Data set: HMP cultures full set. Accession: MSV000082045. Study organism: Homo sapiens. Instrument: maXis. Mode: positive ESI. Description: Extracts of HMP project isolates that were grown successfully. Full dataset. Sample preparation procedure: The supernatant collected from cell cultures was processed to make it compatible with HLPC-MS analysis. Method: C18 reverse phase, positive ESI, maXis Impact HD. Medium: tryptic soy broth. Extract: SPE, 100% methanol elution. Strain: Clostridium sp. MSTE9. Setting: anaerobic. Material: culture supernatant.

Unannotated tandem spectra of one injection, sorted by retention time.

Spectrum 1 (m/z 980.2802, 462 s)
mz,intensity
429.0895,999
503.1087,858
299.0608,837
355.0699,806
239.0950,714
225.0456,450
430.0905,441
359.0282,377
504.1105,348
300.0640,269
167.0555,265
356.0728,264
221.0838,249
505.1058,248

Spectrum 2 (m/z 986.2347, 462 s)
mz,intensity
986.2333,999
299.0633,685
239.0940,552
429.0912,410
505.1086,342
301.0579,340
504.1072,333
430.0901,327
355.0676,311
225.0449,310
431.0886,300
300.0603,284
357.0711,269
356.0695,266

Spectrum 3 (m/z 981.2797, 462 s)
mz,intensity
429.0900,999
503.1089,827
239.0949,733
299.0622,732
355.0715,699
430.0890,462
225.0444,402
149.0443,340
359.0304,325
504.1100,287
431.0876,274
505.1082,265
300.0645,256
281.0505,246

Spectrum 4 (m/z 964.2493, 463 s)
mz,intensity
299.0618,999
429.0879,783
239.0954,752
225.0425,540
355.0702,473
430.0894,415
149.0448,389
359.0266,320
281.0532,274
503.1071,264
167.0576,259
295.1117,255
285.0100,245
360.0302,226

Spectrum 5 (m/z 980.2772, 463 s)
mz,intensity
299.0622,999
429.0891,953
239.0965,873
503.1093,813
355.0711,755
149.0446,424
430.0901,379
225.0436,361
504.1074,360
359.0278,349
980.2803,290
356.0723,286
281.0510,283
221.0877,261

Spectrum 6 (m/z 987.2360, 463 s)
mz,intensity
987.2302,999
985.2367,878
299.0631,706
431.0879,399
300.0668,364
149.0427,336
505.1017,319
167.0554,297
240.0933,280
357.0706,275
355.0725,269
239.0941,243
301.0575,238
225.0432,232

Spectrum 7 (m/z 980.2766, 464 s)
mz,intensity
299.0620,999
429.0896,929
355.0712,750
239.0959,678
503.1064,614
430.0880,374
504.1074,318
225.0431,304
281.0507,259
359.0294,244
149.0444,234
356.0703,225
285.0097,215
221.0840,210

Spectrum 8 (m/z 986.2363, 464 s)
mz,intensity
986.2333,999
299.0670,921
239.0954,664
429.0888,652
431.0876,652
225.0430,648
301.0594,648
227.0418,478
300.0579,462
430.0874,445
505.1034,443
355.0721,411
149.0445,394
504.1094,393

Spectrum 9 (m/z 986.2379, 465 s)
mz,intensity
986.2285,999
239.0934,841
299.0639,829
355.0728,714
505.1080,585
431.0867,571
429.0958,535
356.0708,499
167.0565,485
149.0443,418
301.0603,404
241.0940,397
430.0940,390
359.0337,363

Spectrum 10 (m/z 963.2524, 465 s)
mz,intensity
299.0613,999
355.0714,921
429.0874,794
149.0448,778
239.0965,775
359.0280,688
225.0449,669
281.0526,377
503.1063,377
300.0645,358
295.1042,355
167.0575,352
147.0679,349
207.0296,314

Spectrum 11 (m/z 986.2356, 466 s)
mz,intensity
986.2369,999
299.0626,659
225.0442,563
357.0692,506
431.0898,443
355.0696,433
504.1105,428
503.1064,413
301.0617,404
429.0856,400
221.0849,368
149.0459,362
430.0925,328
239.0932,318

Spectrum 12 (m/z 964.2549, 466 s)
mz,intensity
299.0620,999
355.0703,651
239.0959,469
429.0885,415
221.0856,315
300.0644,301
149.0444,283
281.0522,246
503.1083,244
167.0538,216
225.0421,215
359.0280,204
285.0049,187
282.0507,176

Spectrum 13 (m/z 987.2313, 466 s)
mz,intensity
985.2368,999
987.2343,781
225.0445,208
430.0904,189
429.0860,186
221.0842,181
300.0633,169
983.2758,169
239.0964,162
241.0943,155
360.0311,152
355.0694,151
505.1076,148
240.0972,147

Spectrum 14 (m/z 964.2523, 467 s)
mz,intensity
299.0626,999
239.0965,645
429.0897,557
225.0459,493
355.0691,426
344.9774,380
149.0467,364
359.0274,349
503.1066,255
167.0567,235
504.1175,228
281.0474,179
300.0617,168
356.0707,158

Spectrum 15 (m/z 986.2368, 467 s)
mz,intensity
986.2376,999
239.0948,760
299.0640,618
505.1068,562
429.0917,500
431.0861,457
225.0436,416
430.0891,370
504.1064,357
355.0709,348
149.0435,333
356.0708,326
240.0954,324
357.0683,306

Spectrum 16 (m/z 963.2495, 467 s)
mz,intensity
299.0628,999
239.0979,862
149.0452,669
359.0296,614
429.0869,574
167.0562,429
503.1073,374
285.0146,349
355.0669,334
225.0402,330
281.0494,257
301.0636,252
221.0835,242
341.0151,221

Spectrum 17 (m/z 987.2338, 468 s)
mz,intensity
985.2357,999
987.2334,758
299.0632,309
505.1070,265
431.0880,228
506.1076,170
357.0715,166
355.0737,165
225.0424,160
356.0733,156
430.0899,143
300.0627,137
432.0871,137
301.0602,134

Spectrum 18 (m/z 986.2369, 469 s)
mz,intensity
986.2347,999
429.0894,751
239.0962,733
355.0717,726
505.1074,706
431.0894,684
299.0614,590
356.0729,586
300.0631,469
301.0606,435
225.0431,413
221.0847,402
167.0563,388
357.0667,384

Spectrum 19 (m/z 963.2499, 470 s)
mz,intensity
299.0630,999
355.0728,656
225.0439,611
429.0878,594
503.1059,466
239.0948,415
359.0296,415
167.0572,397
281.0478,289
149.0455,281
285.0074,235
267.0029,215
300.0680,201
147.0678,198

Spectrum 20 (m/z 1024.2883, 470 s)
mz,intensity
239.0952,999
299.0636,855
355.0718,832
503.1123,517
429.0925,488
359.0297,479
225.0413,419
356.0714,338
504.1093,332
505.1076,271
149.0468,269
281.0515,266
221.0844,263
295.1050,254

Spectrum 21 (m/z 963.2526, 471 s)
mz,intensity
299.0646,999
239.0975,587
355.0713,577
225.0430,419
429.0909,401
149.0458,380
359.0287,378
167.0539,290
285.0136,281
503.1012,261
300.0619,260
301.0582,244
360.0328,238
266.9977,235

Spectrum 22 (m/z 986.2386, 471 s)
mz,intensity
986.2366,999
239.0961,575
299.0633,505
225.0434,475
431.0878,460
429.0873,383
149.0464,360
300.0656,348
355.0734,330
430.0917,313
503.1061,313
357.0670,286
301.0580,280
505.1041,262

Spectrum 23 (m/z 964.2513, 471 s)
mz,intensity
299.0617,999
355.0718,523
239.0950,439
429.0865,419
225.0435,374
359.0276,345
149.0456,313
147.0653,289
503.1085,260
300.0672,252
281.0515,235
221.0909,232
431.0906,230
167.0566,221

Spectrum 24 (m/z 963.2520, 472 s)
mz,intensity
299.0600,999
355.0710,519
429.0888,503
503.1071,460
239.0946,414
356.0709,370
359.0290,360
225.0430,341
295.1043,331
149.0443,301
283.0309,291
415.0381,281
221.0845,276
300.0678,228

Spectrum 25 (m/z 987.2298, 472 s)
mz,intensity
987.2331,999
985.2350,884
431.0868,341
299.0651,316
239.0978,306
505.1036,296
225.0443,239
430.0917,199
357.0661,179
356.0684,166
300.0622,165
429.0919,160
355.0620,144
360.0302,141

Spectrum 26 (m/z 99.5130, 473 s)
mz,intensity
97.0103,999
88.0030,336
89.0029,95
96.9351,85
98.0116,75

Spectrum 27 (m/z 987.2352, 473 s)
mz,intensity
985.2310,999
987.2328,609
300.0612,396
299.0624,373
149.0446,366
239.0980,340
357.0664,286
225.0437,262
355.0684,256
429.0914,253
431.0855,253
167.0547,210
505.1076,205
359.0253,196

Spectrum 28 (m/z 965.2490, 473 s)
mz,intensity
239.0948,999
299.0614,978
429.0912,762
359.0282,740
355.0663,623
503.1070,609
285.0087,409
167.0572,374
225.0441,357
149.0450,353
431.0855,347
430.0883,338
295.1113,320
240.0951,287

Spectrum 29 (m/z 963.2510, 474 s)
mz,intensity
299.0632,999
429.0890,896
239.0954,792
355.0721,656
225.0427,490
503.1054,408
359.0288,352
430.0908,302
149.0450,267
356.0712,243
167.0553,231
300.0607,227
504.1101,195
285.0118,180

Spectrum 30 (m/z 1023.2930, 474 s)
mz,intensity
239.0949,999
299.0650,796
355.0678,619
429.0867,580
503.1097,534
225.0434,455
359.0317,300
300.0591,270
415.0351,252
149.0480,244
504.1070,236
281.0527,218
356.0658,198
357.0658,193

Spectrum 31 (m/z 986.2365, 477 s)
mz,intensity
986.2333,999
429.0882,550
299.0631,545
239.0969,543
355.0699,527
431.0864,480
505.1064,477
357.0689,371
503.1095,336
225.0435,325
300.0625,311
301.0612,305
430.0881,289
504.1086,266

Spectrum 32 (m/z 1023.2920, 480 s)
mz,intensity
299.0632,999
355.0732,801
429.0894,767
503.1090,521
430.0891,469
239.0945,328
431.0898,305
281.0522,269
359.0292,237
504.1096,227
357.0700,202
221.0853,188
356.0738,164
300.0623,161

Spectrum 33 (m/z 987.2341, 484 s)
mz,intensity
985.2354,999
987.2280,849
299.0613,420
431.0877,311
239.0953,282
430.0901,217
356.0728,212
355.0721,211
357.0716,211
505.1062,204
432.0869,199
301.0593,185
300.0595,183
225.0437,175

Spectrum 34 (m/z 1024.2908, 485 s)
mz,intensity
239.0958,999
355.0684,969
503.1039,800
429.0907,780
299.0636,660
504.1044,478
149.0461,420
359.0267,336
225.0437,300
283.0319,245
285.0136,235
221.0882,221
418.9890,188
267.0005,186

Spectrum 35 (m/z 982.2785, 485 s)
mz,intensity
299.0634,999
429.0895,997
239.0953,899
503.1086,865
355.0715,817
430.0899,480
504.1089,413
225.0430,405
356.0705,392
149.0456,370
359.0312,339
431.0881,299
221.0857,261
300.0641,260

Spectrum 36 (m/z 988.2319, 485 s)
mz,intensity
985.2328,999
986.2342,876
988.2259,627
239.0946,172
300.0631,165
357.0670,131
299.0609,127
241.0950,122
301.0611,114
431.0810,111
355.0723,108
167.0558,98
505.0960,98
359.0731,90

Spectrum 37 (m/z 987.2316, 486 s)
mz,intensity
985.2317,999
987.2365,926
239.0976,280
431.0864,261
357.0693,188
432.0861,179
429.0899,175
505.1071,172
430.0935,171
355.0708,169
356.0726,161
299.0620,158
225.0437,157
506.1069,155

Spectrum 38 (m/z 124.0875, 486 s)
mz,intensity
124.0881,999
83.0491,19
83.0615,19
108.0644,14

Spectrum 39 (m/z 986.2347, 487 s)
mz,intensity
986.2371,999
239.0970,704
505.1062,679
431.0883,610
299.0618,602
355.0729,513
225.0426,496
429.0881,496
301.0618,430
430.0879,424
504.1068,393
357.0699,384
300.0629,363
356.0717,344

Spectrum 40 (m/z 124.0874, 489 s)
mz,intensity
124.0875,999
83.0611,47

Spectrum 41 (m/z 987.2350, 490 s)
mz,intensity
985.2326,999
987.2332,972
431.0884,269
299.0625,267
355.0704,241
505.1070,195
239.0957,188
429.0894,170
506.1035,153
357.0703,147
301.0616,146
432.0886,135
359.0297,134
430.0847,133

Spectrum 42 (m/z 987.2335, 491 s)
mz,intensity
985.2329,999
987.2313,807
239.0965,202
430.0901,197
431.0932,190
301.0597,188
355.0715,179
299.0630,178
240.0983,178
357.0709,166
505.1100,165
432.0861,158
356.0695,139
429.0847,137

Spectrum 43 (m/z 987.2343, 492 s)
mz,intensity
985.2338,999
987.2376,749
240.0969,354
299.0637,339
300.0633,288
239.0953,270
357.0730,258
167.0560,251
431.0858,239
506.1077,222
301.0597,211
505.1046,202
355.0709,187
429.0941,177

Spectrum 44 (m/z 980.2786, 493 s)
mz,intensity
299.0629,999
239.0951,812
429.0898,755
503.1078,705
355.0704,643
225.0442,521
149.0465,460
359.0300,334
167.0562,290
504.1103,277
285.0092,242
300.0616,241
281.0528,237
505.1096,236

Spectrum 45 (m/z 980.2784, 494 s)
mz,intensity
429.0900,999
503.1081,977
239.0956,961
299.0634,935
355.0711,924
359.0287,411
430.0911,405
504.1082,390
225.0434,338
505.1067,283
431.0886,280
221.0846,272
167.0559,270
356.0717,268

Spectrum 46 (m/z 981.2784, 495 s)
mz,intensity
299.0625,999
429.0892,972
355.0696,884
503.1073,827
239.0958,677
430.0883,413
225.0439,410
504.1095,381
359.0294,345
149.0453,317
356.0705,288
300.0627,288
167.0552,287
505.1047,282

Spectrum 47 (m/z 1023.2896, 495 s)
mz,intensity
239.0955,999
299.0620,985
429.0888,715
503.1097,696
355.0706,689
225.0429,592
359.0290,503
167.0567,454
149.0454,390
504.1098,386
300.0625,380
430.0939,347
431.0898,294
285.0091,291

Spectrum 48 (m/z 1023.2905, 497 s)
mz,intensity
503.1071,999
299.0626,957
429.0913,929
355.0725,796
239.0973,760
430.0884,536
504.1114,395
225.0449,378
359.0304,325
300.0630,292
431.0844,277
167.0570,261
295.1058,259
356.0729,248

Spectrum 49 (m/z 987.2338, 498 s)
mz,intensity
985.2317,999
987.2324,764
239.0953,319
299.0624,298
301.0592,262
430.0903,250
431.0840,247
357.0659,237
225.0427,235
300.0627,224
355.0716,213
505.1038,211
429.0923,191
432.0863,181

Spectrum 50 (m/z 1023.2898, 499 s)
mz,intensity
299.0624,999
239.0950,916
429.0896,834
355.0717,647
359.0310,594
503.1083,546
225.0432,477
149.0441,407
167.0577,350
221.0871,342
504.1103,302
285.0067,300
430.0883,280
300.0626,278

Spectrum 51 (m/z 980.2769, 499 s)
mz,intensity
429.0893,999
299.0615,886
355.0701,791
239.0956,731
503.1079,715
430.0917,376
504.1082,363
359.0290,362
225.0435,309
221.0840,296
356.0709,241
149.0452,238
300.0629,234
295.1042,227

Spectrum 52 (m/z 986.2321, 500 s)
mz,intensity
986.2329,999
299.0620,930
239.0942,717
225.0440,635
431.0876,602
355.0704,545
429.0887,531
505.1082,507
149.0458,453
357.0671,424
300.0659,401
167.0556,379
356.0690,367
430.0901,354

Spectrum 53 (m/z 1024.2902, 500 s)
mz,intensity
299.0638,999
239.0971,799
355.0699,646
503.1093,543
429.0888,533
225.0431,468
149.0464,440
359.0295,387
167.0557,361
356.0719,335
430.0884,326
285.0116,297
147.0662,290
281.0496,280

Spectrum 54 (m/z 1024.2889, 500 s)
mz,intensity
299.0639,999
239.0954,714
429.0902,698
355.0697,654
503.1083,648
430.0914,344
225.0443,306
149.0455,300
504.1126,279
431.0878,248
281.0517,247
356.0702,241
147.0654,196
505.1068,192

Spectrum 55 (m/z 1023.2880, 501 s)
mz,intensity
299.0636,999
429.0893,946
503.1083,829
355.0695,809
239.0962,737
430.0894,568
225.0431,355
359.0283,344
504.1114,334
149.0448,322
356.0682,311
505.1104,291
431.0912,287
281.0521,270

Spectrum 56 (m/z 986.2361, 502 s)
mz,intensity
986.2330,999
299.0625,766
239.0969,662
505.1086,546
431.0907,512
355.0701,490
430.0923,464
429.0910,455
225.0438,386
503.1072,329
240.0971,326
357.0671,319
356.0716,295
504.1103,289

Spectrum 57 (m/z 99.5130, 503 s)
mz,intensity
97.0102,999
88.0061,243
79.0016,99
84.9458,59

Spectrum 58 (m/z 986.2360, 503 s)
mz,intensity
986.2338,999
299.0615,650
239.0948,518
355.0715,458
429.0895,438
431.0867,404
505.1043,369
300.0634,353
357.0687,347
225.0436,335
359.0275,334
430.0914,328
301.0601,251
503.1079,239

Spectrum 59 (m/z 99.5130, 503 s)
mz,intensity
97.0099,999
88.0062,135
83.0853,120
93.9429,120
96.9781,116
97.9986,116
89.0024,90

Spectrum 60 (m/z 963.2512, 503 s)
mz,intensity
299.0622,999
239.0943,759
355.0691,704
429.0895,700
503.1084,450
225.0442,412
359.0296,406
167.0556,312
430.0880,307
149.0457,260
504.1093,238
300.0631,228
221.0847,227
356.0739,204

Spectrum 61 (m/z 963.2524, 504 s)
mz,intensity
299.0628,999
355.0703,905
239.0958,792
429.0910,790
225.0439,556
503.1107,527
430.0909,361
359.0300,342
300.0638,337
149.0454,268
504.1104,268
356.0710,260
295.1031,252
167.0562,245

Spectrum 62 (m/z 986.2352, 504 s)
mz,intensity
986.2311,999
299.0625,846
239.0968,815
225.0438,553
355.0706,496
301.0600,494
505.1050,463
429.0900,463
149.0448,424
431.0872,411
300.0632,401
357.0693,396
430.0905,386
504.1093,338

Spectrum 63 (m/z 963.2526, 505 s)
mz,intensity
239.0952,999
299.0614,987
429.0903,987
355.0726,709
359.0287,554
225.0445,401
149.0440,397
300.0620,394
503.1082,359
167.0563,345
221.0850,316
356.0664,293
285.0118,292
301.0606,247

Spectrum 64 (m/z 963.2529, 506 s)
mz,intensity
299.0629,999
239.0956,699
429.0895,622
355.0708,615
225.0430,384
359.0302,365
149.0449,327
430.0874,317
503.1090,315
356.0712,296
167.0572,236
300.0625,218
431.0862,213
285.0113,197

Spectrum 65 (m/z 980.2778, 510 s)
mz,intensity
429.0896,999
299.0629,989
503.1068,839
355.0712,838
239.0951,725
359.0283,426
430.0901,420
225.0436,403
504.1095,397
149.0452,378
505.1067,316
221.0850,276
167.0565,262
356.0714,255

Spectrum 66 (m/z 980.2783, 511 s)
mz,intensity
429.0891,999
355.0704,850
299.0623,844
503.1082,775
239.0960,639
430.0896,331
225.0423,302
504.1077,289
359.0295,287
149.0458,262
295.1036,252
167.0556,245
356.0687,243
300.0624,237

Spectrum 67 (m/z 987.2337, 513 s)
mz,intensity
985.2358,999
987.2311,796
239.0958,230
431.0876,230
299.0639,224
430.0901,176
357.0704,172
300.0638,171
356.0726,165
505.1021,155
432.0889,146
301.0605,130
355.0748,119
225.0407,118

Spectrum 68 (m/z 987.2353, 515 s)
mz,intensity
985.2339,999
987.2329,917
431.0882,315
505.1111,283
299.0620,278
239.0947,256
300.0632,233
356.0730,216
357.0681,203
301.0609,196
506.1086,193
430.0887,191
429.0905,170
504.1136,162

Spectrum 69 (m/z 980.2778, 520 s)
mz,intensity
299.0622,999
429.0893,954
503.1086,888
355.0720,863
239.0962,779
504.1099,431
225.0426,403
149.0457,358
430.0905,354
359.0310,335
221.0848,285
505.1075,278
980.2778,274
431.0887,247

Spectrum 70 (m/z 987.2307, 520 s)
mz,intensity
985.2369,999
987.2302,777
239.0979,250
431.0900,210
299.0614,200
225.0446,184
149.0457,183
301.0604,179
355.0706,169
240.0956,167
430.0913,163
300.0634,156
357.0692,151
506.1048,147

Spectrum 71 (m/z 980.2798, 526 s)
mz,intensity
299.0632,999
429.0894,978
503.1088,910
239.0959,828
355.0723,798
225.0441,508
430.0910,420
359.0296,362
149.0462,318
504.1101,274
980.2748,270
300.0645,258
356.0732,257
221.0853,245

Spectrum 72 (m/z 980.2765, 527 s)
mz,intensity
299.0619,999
429.0897,996
239.0950,938
503.1084,930
355.0710,758
225.0436,436
430.0905,426
359.0276,426
504.1065,378
149.0455,346
356.0724,309
300.0617,293
221.0866,277
281.0513,275

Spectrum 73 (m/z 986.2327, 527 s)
mz,intensity
986.2328,999
299.0620,898
355.0714,764
239.0972,730
429.0907,599
505.1065,581
300.0631,477
430.0873,457
431.0857,431
225.0433,406
356.0731,404
357.0677,389
167.0552,381
240.0932,357

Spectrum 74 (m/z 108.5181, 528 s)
mz,intensity
108.5177,999
108.0772,742

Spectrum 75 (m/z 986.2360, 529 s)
mz,intensity
986.2347,999
505.1063,705
431.0896,644
239.0960,604
299.0636,562
430.0901,557
355.0718,532
429.0880,490
225.0435,482
357.0693,454
356.0744,379
359.0299,345
301.0597,334
300.0632,330

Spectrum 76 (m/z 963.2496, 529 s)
mz,intensity
299.0618,999
225.0458,879
429.0921,792
239.0949,702
503.1057,457
355.0663,451
359.0338,297
149.0451,287
300.0580,281
369.1215,239
415.0384,207
167.0575,183
267.0031,180
285.0106,180

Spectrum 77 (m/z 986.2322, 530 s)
mz,intensity
986.2365,999
299.0633,789
429.0911,787
431.0902,730
239.0945,632
355.0724,625
505.1058,517
430.0928,510
225.0437,503
356.0737,503
300.0634,492
357.0689,372
503.1123,369
149.0457,364

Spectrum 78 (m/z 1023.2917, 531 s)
mz,intensity
299.0614,999
429.0906,955
239.0959,751
355.0724,702
503.1079,662
359.0288,466
504.1084,449
149.0460,418
300.0570,397
430.0941,359
357.0699,267
225.0431,251
431.0855,232
295.1093,224

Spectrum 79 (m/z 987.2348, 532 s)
mz,intensity
985.2343,999
987.2323,793
431.0916,519
299.0664,445
239.0944,384
301.0593,315
430.0888,303
300.0636,287
360.0312,258
361.0270,239
506.1049,237
505.1018,206
359.0313,177
167.0565,162

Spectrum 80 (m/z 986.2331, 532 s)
mz,intensity
986.2322,999
299.0630,973
239.0963,770
429.0890,661
505.1067,631
430.0895,620
355.0714,614
431.0880,498
356.0733,481
357.0687,475
504.1049,457
301.0581,435
225.0434,388
503.1100,383

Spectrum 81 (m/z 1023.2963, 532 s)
mz,intensity
299.0614,999
239.0960,897
355.0728,835
429.0873,830
167.0550,654
503.1091,571
225.0457,511
359.0289,500
431.0882,430
504.1106,416
281.0525,402
221.0840,383
430.0987,304
300.0600,297

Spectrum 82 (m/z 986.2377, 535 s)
mz,intensity
986.2343,999
299.0623,986
505.1094,883
239.0961,861
429.0898,773
431.0860,728
355.0716,682
430.0909,637
300.0651,530
356.0699,529
503.1071,490
357.0697,434
504.1081,389
506.1044,360

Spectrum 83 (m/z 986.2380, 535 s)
mz,intensity
239.0969,999
986.2347,956
299.0625,850
431.0898,796
429.0881,604
505.1082,575
355.0721,544
149.0445,501
300.0638,481
503.1132,418
356.0732,414
430.0909,410
359.0283,391
504.1071,351

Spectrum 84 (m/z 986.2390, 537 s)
mz,intensity
986.2339,999
299.0624,814
239.0943,751
429.0887,641
431.0855,638
505.1069,571
225.0435,567
430.0921,550
300.0616,503
355.0697,470
167.0568,387
356.0720,379
504.1077,366
359.0302,361

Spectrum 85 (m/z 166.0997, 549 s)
mz,intensity
124.0878,999
166.0992,939
149.0707,111
149.0915,99
148.0912,73
84.0435,66
82.0667,61
125.9741,58
120.0780,51
84.0565,48
135.0875,48
125.0737,46
82.9467,40
123.0171,40

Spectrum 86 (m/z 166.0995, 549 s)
mz,intensity
166.1001,999
124.0875,672
125.0864,284
149.0714,136
123.9959,106
148.0851,103
80.9396,86
97.0149,79
83.0552,76
123.0919,73
139.0782,73
81.0432,69
107.0831,66
138.1016,63

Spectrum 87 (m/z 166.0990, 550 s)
mz,intensity
166.1012,999
124.0889,535
125.0697,167
125.0859,167
148.0899,148
84.0435,110
125.1089,100
126.0625,79
126.0936,79
83.0595,69
81.0721,67
83.0725,65
108.0792,57
82.0506,55

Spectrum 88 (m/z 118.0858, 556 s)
mz,intensity
118.0865,999
76.9334,83

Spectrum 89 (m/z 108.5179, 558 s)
mz,intensity
108.0803,999
108.0490,543
108.9568,391

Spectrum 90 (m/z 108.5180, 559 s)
mz,intensity
83.0615,999

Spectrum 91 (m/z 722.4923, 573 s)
mz,intensity
685.4359,999
663.4543,495
495.2655,370
686.4404,272
664.4587,228
439.2051,214
496.2730,189
327.0796,165
607.3940,138
383.1416,121
251.0477,91
551.3308,88
608.3916,59
440.2144,59
